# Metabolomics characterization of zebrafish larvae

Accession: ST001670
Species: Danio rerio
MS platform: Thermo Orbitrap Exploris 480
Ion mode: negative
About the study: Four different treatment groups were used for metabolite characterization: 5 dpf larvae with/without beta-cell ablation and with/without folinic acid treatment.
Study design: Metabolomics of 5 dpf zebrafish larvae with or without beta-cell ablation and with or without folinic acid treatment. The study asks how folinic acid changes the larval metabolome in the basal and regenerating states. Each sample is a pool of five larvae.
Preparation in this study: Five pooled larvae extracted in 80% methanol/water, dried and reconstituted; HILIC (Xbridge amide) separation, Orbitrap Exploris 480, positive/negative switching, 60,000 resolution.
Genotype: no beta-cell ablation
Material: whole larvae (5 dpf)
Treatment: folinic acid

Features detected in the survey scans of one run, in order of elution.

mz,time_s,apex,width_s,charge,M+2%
344.040,401,1.1e5,8,-,-
495.147,401,1.0e5,6,-,-
173.057,401,9.9e4,7,-,-
290.020,401,9.8e4,7,-,-
202.044,401,9.7e4,12,-,-
810.041,401,8.4e4,4,3,-
304.067,401,7.4e4,8,-,-
248.114,401,5.8e4,3,-,-
294.038,402,9.4e4,7,-,-
173.082,403,1.2e5,5,-,-
216.998,403,1.1e5,5,-,-
368.161,403,8.9e4,5,-,-
260.104,403,7.2e4,5,-,-
226.115,403,7.0e4,9,-,-
88.004,403,4.5e5,4,-,-
159.066,403,1.9e5,7,-,-
246.075,403,1.5e5,7,-,-
272.056,403,1.2e5,8,-,-
152.060,403,1.1e5,5,-,-
157.014,403,1.0e5,11,-,-
302.107,403,9.8e4,7,-,-
423.140,403,8.8e4,5,-,-
165.068,403,8.3e4,9,-,-
390.144,403,8.3e4,7,-,-
197.032,403,6.4e4,4,-,-
272.161,403,6.4e4,4,-,-
318.082,403,5.8e4,9,-,-
243.068,404,2.6e5,5,-,-
232.059,404,2.6e5,7,-,-
146.046,404,2.1e5,5,-,-
174.099,404,1.9e5,6,-,-
219.015,404,1.6e5,15,-,-
441.080,404,1.5e5,9,-,-
351.133,404,1.2e5,5,1,-
195.992,404,1.2e5,6,-,-
171.030,404,1.1e5,14,-,-
192.067,404,1.0e5,7,-,-
225.057,404,1.0e5,4,-,-
187.010,404,9.2e4,30,-,-
417.139,404,9.1e4,4,-,-
714.192,404,9.0e4,5,-,-
343.123,404,6.7e4,3,-,-
189.077,404,6.7e4,7,-,-
235.076,404,6.5e4,8,-,-
147.030,405,3.7e5,12,-,-
191.020,405,3.6e5,13,-,-
260.060,405,2.5e5,7,-,-
172.070,405,2.5e5,6,-,-
201.004,405,2.2e5,13,-,-
386.121,405,1.2e5,5,-,-
190.081,405,1.1e5,5,-,-
248.060,405,9.4e4,5,-,-
229.059,405,5.9e4,5,-,-
517.205,405,2.8e5,5,1,-
301.098,405,2.7e5,5,-,-
169.081,405,1.7e5,11,-,-
215.067,405,1.7e5,7,-,-
163.025,405,1.2e5,12,-,-
100.934,405,9.6e4,12,-,-
201.077,405,9.4e4,7,-,-
236.953,405,6.4e4,7,-,-
251.082,405,6.1e4,11,-,-
314.019,405,6.1e4,7,-,-
358.198,405,6.0e4,7,-,-
103.042,405,5.8e4,7,-,-
128.035,406,5.8e5,4,1,-
121.030,406,2.7e5,12,-,-
254.100,406,1.1e5,6,-,-
103.004,406,1.0e5,14,-,-
328.188,406,8.4e4,12,-,-
320.063,406,7.2e4,5,-,-
116.929,407,3.5e5,7,-,-
242.078,407,1.7e5,7,-,-
317.148,407,1.5e5,5,1,-
105.019,407,1.4e5,39,-,-
208.935,407,1.2e5,7,-,-
130.094,407,8.5e4,3,-,-
227.140,407,2.7e5,14,1,-
194.906,407,2.4e5,9,-,-
178.053,407,2.1e5,12,-,-
172.958,407,1.6e5,11,-,-
171.066,407,1.4e5,14,-,-
137.105,407,1.4e5,14,-,-
268.122,407,1.3e5,5,-,-
165.023,407,1.3e5,81,-,-
231.135,407,7.8e4,11,-,-
305.081,407,7.3e4,3,-,-
242.034,407,6.8e4,5,-,-
196.994,407,6.5e4,13,-,-
269.055,408,4.6e5,4,1,33
226.075,408,3.5e5,6,-,-
196.064,408,2.8e5,13,-,-
233.078,408,2.3e5,8,1,-
297.090,408,1.6e5,5,-,-
158.082,408,1.6e5,6,-,-
279.076,408,7.7e4,3,-,-
317.092,408,6.7e4,7,-,-
143.046,408,5.7e4,4,-,-
198.075,409,2.5e5,6,-,-
212.090,409,1.9e5,6,-,-
